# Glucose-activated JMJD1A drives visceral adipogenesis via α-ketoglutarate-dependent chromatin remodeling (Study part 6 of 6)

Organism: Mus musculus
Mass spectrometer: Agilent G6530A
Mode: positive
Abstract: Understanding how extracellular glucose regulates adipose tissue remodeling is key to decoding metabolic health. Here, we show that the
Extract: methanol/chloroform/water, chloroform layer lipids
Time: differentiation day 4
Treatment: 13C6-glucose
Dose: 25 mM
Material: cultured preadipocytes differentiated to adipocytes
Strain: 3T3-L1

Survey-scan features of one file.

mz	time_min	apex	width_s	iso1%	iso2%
364.356	1.31	9.5e2	50	-	-
392.282	1.31	3.1e2	9	-	-
207.157	1.33	3.8e2	9	-	-
101.070	1.33	2.9e2	6	-	-
499.104	1.33	2.9e2	9	-	-
325.014	1.34	3.4e2	6	-	-
252.190	1.36	4.8e2	5	-	-
436.338	1.36	2.9e2	4	-	-
421.128	1.37	1.1e3	32	-	-
372.157	1.37	3.6e2	7	-	-
374.153	1.37	3.5e2	17	-	-
156.075	1.38	3.8e2	12	-	-
517.101	1.38	3.6e2	13	-	-
515.081	1.40	3.2e2	28	-	-
163.134	1.41	1.2e3	5	-	-
209.084	1.41	6.6e2	21	-	-
100.112	1.41	6.4e2	25	-	-
148.072	1.41	3.2e2	16	-	-
626.168	1.41	2.8e2	7	-	-
436.342	1.42	6.2e2	7	25	-
107.072	1.42	3.9e2	9	-	-
226.109	1.42	3.7e2	10	-	-
129.103	1.42	3.5e2	5	-	-
102.056	1.42	3.4e2	5	-	-
693.992	1.42	2.8e2	8	-	-
585.194	1.43	8.5e2	19	-	-
202.062	1.43	7.9e2	7	-	-
388.134	1.43	4.5e2	9	-	-
132.100	1.43	3.5e2	17	-	-
585.198	1.44	9.0e2	7	-	-
396.129	1.44	7.5e2	10	37	-
439.088	1.44	6.6e2	46	-	-
293.100	1.44	4.3e2	7	-	-
600.174	1.44	3.7e2	18	-	-
390.177	1.44	3.3e2	13	-	-
602.178	1.44	3.0e2	6	-	-
308.091	1.44	2.9e2	14	-	-
206.070	1.45	8.3e2	19	-	-
372.155	1.45	4.4e2	7	-	-
173.062	1.45	4.0e2	21	-	-
280.974	1.45	3.0e2	16	-	-
194.071	1.46	5.4e2	10	-	-
381.135	1.46	3.2e2	16	-	-
184.079	1.47	7.1e2	10	-	-
116.073	1.47	4.3e2	12	-	-
429.074	1.47	3.8e2	13	-	-
113.107	1.47	3.2e2	9	-	-
205.143	1.47	3.0e2	8	-	-
206.073	1.48	5.9e2	6	-	-
420.132	1.48	5.3e2	19	-	-
312.327	1.48	4.2e2	43	-	-
214.128	1.48	4.0e2	10	-	-
156.079	1.48	3.7e2	7	-	-
220.121	1.48	2.8e2	5	-	-
129.101	1.49	4.9e2	15	-	-
386.274	1.49	3.3e2	6	-	-
147.111	1.51	2.9e2	5	-	-
122.096	1.52	7.6e2	5	-	-
130.085	1.52	3.4e2	8	-	-
447.125	1.52	3.1e2	9	-	-
441.084	1.52	3.0e2	30	-	-
137.066	1.54	3.7e2	7	-	-
133.085	1.55	4.3e2	17	-	-
134.082	1.55	3.9e2	11	-	-
128.071	1.56	4.2e2	7	-	-
202.107	1.58	3.7e2	7	-	-
296.242	1.59	4.5e2	19	-	-
184.073	1.61	5.2e2	9	-	-
365.359	1.61	3.1e2	26	-	-
319.046	1.62	3.2e2	5	-	-
107.070	1.65	3.3e2	24	-	-
225.194	1.66	6.1e2	27	-	-
137.070	1.67	2.9e2	5	-	-
366.371	1.68	4.3e2	34	-	-
134.079	1.68	4.2e2	14	-	-
133.086	1.70	5.6e2	10	-	-
924.013	1.70	3.8e2	44	-	-
279.160	1.75	8.2e2	17	-	-
148.094	1.75	3.3e2	5	-	-
184.077	1.76	3.2e2	9	-	-
163.137	1.77	2.9e2	5	-	-
225.130	1.79	6.7e2	42	-	-
187.129	1.82	3.6e2	20	-	-
158.191	1.83	6.7e2	7	-	-
339.345	1.83	4.6e2	64	-	-
414.303	1.83	3.9e2	18	-	-
233.091	1.84	4.8e2	15	-	-
193.974	1.84	4.3e2	10	-	-
111.089	1.84	3.2e2	5	-	-
144.100	1.84	3.0e2	7	-	-
141.112	1.84	2.9e2	5	-	-
280.158	1.86	3.0e2	10	-	-
221.032	1.87	3.1e2	10	-	-
366.369	1.88	3.8e2	3	-	-
184.071	1.90	4.3e2	5	-	-
163.134	1.90	3.2e2	29	-	-
183.087	1.93	4.3e2	20	-	-
924.013	1.93	4.0e2	15	-	-
225.195	1.94	6.0e2	19	-	-
187.132	1.94	4.2e2	8	-	-
130.051	1.95	5.8e2	11	-	-
123.053	1.95	3.1e2	9	-	-
372.251	1.95	3.0e2	11	-	-
101.064	1.95	2.8e2	11	-	-
122.093	1.98	3.3e2	7	-	-
279.161	1.99	9.1e2	7	-	-
225.132	2.01	6.4e2	16	-	-
134.079	2.01	3.1e2	11	-	-
448.285	2.01	3.0e2	13	-	-
312.322	2.03	4.4e2	8	-	-
147.073	2.03	3.4e2	11	-	-
127.112	2.03	2.9e2	4	-	-
414.303	2.04	3.7e2	13	-	-
243.183	2.04	3.2e2	8	-	-
253.187	2.04	3.0e2	18	-	-
235.167	2.05	4.8e2	8	-	-
312.326	2.06	4.6e2	19	31	-
237.183	2.06	3.7e2	11	-	-
219.175	2.07	7.2e2	5	-	-
228.195	2.07	6.5e2	5	-	-
205.069	2.07	3.6e2	7	-	-
109.100	2.07	3.3e2	8	-	-
110.009	2.09	4.9e2	9	-	-
187.135	2.09	3.5e2	8	-	-
396.353	2.11	3.5e2	13	-	-
221.032	2.14	2.8e2	10	-	-
163.075	2.15	6.5e2	14	-	-
123.051	2.15	3.1e2	7	-	-
125.070	2.16	2.9e2	8	-	-
148.099	2.20	3.0e2	7	-	-
854.058	2.22	4.0e2	56	-	-
122.096	2.22	3.2e2	19	-	-
225.062	2.24	7.2e2	5	-	-
125.987	2.24	5.5e2	17	-	-
207.030	2.24	5.3e2	3	-	-
149.953	2.24	5.2e2	14	-	-
235.000	2.24	2.8e2	16	-	-
296.242	2.25	4.3e2	24	-	-
109.103	2.26	3.8e2	13	-	-
392.285	2.26	3.2e2	11	-	-
276.195	2.27	7.1e2	5	28	-
237.183	2.27	6.9e2	9	-	-
312.323	2.27	5.2e2	7	-	-
219.174	2.29	7.6e2	5	-	-
151.950	2.29	3.1e2	9	-	-
129.103	2.30	3.9e2	11	-	-
225.136	2.31	6.7e2	5	-	-
105.962	2.31	3.0e2	11	-	-
222.111	2.31	2.9e2	13	-	-
807.997	2.32	9.4e2	96	-	-
187.130	2.32	7.8e2	16	-	-
121.958	2.32	3.0e2	17	-	-
414.304	2.33	4.8e2	11	-	-
312.329	2.33	3.8e2	5	-	-
111.090	2.35	3.0e2	25	-	-
207.160	2.37	4.9e2	46	-	-
102.128	2.37	3.7e2	9	-	-
392.283	2.39	3.6e2	7	-	-
155.108	2.39	3.3e2	19	-	-
190.125	2.39	3.1e2	4	-	-
205.069	2.40	3.1e2	15	-	-
185.116	2.41	2.8e2	21	-	-
225.131	2.42	6.4e2	25	-	-
372.258	2.43	3.6e2	6	-	-
113.131	2.43	3.3e2	21	-	-
148.095	2.43	3.2e2	8	-	-
172.147	2.48	8.7e2	147	-	-
122.096	2.48	3.1e2	8	-	-
125.100	2.48	2.9e2	17	-	-
205.144	2.50	5.8e2	8	-	-
109.101	2.50	2.8e2	9	-	-
249.206	2.51	2.8e2	3	-	-
252.190	2.54	6.8e2	7	-	-
312.324	2.54	3.8e2	12	-	-
191.163	2.54	3.6e2	12	-	-
392.284	2.59	3.2e2	7	-	-
109.102	2.60	3.2e2	7	-	-
107.071	2.60	2.9e2	13	-	-
163.132	2.63	3.2e2	10	-	-
117.097	2.64	3.2e2	15	-	-
222.112	2.68	3.0e2	10	-	-
167.107	2.68	2.9e2	33	-	-
312.325	2.69	5.0e2	11	-	-
219.023	2.69	2.9e2	17	-	-
207.158	2.71	4.0e2	9	-	-
607.263	2.72	8.4e2	6	-	-
100.112	2.73	6.0e2	22	-	-
269.212	2.74	4.9e2	25	-	-
163.075	2.76	4.4e2	40	-	-
111.088	2.76	3.4e2	21	-	-
608.266	2.76	2.9e2	7	-	-
129.101	2.78	5.2e2	52	-	-
123.053	2.78	3.2e2	21	-	-
448.288	2.82	3.0e2	13	-	-
185.115	2.83	3.1e2	6	-	-
110.009	2.83	3.0e2	16	-	-
139.119	2.84	3.0e2	21	-	-
228.194	2.84	3.0e2	10	-	-
207.163	2.88	4.2e2	9	-	-
183.086	2.89	4.5e2	15	-	-
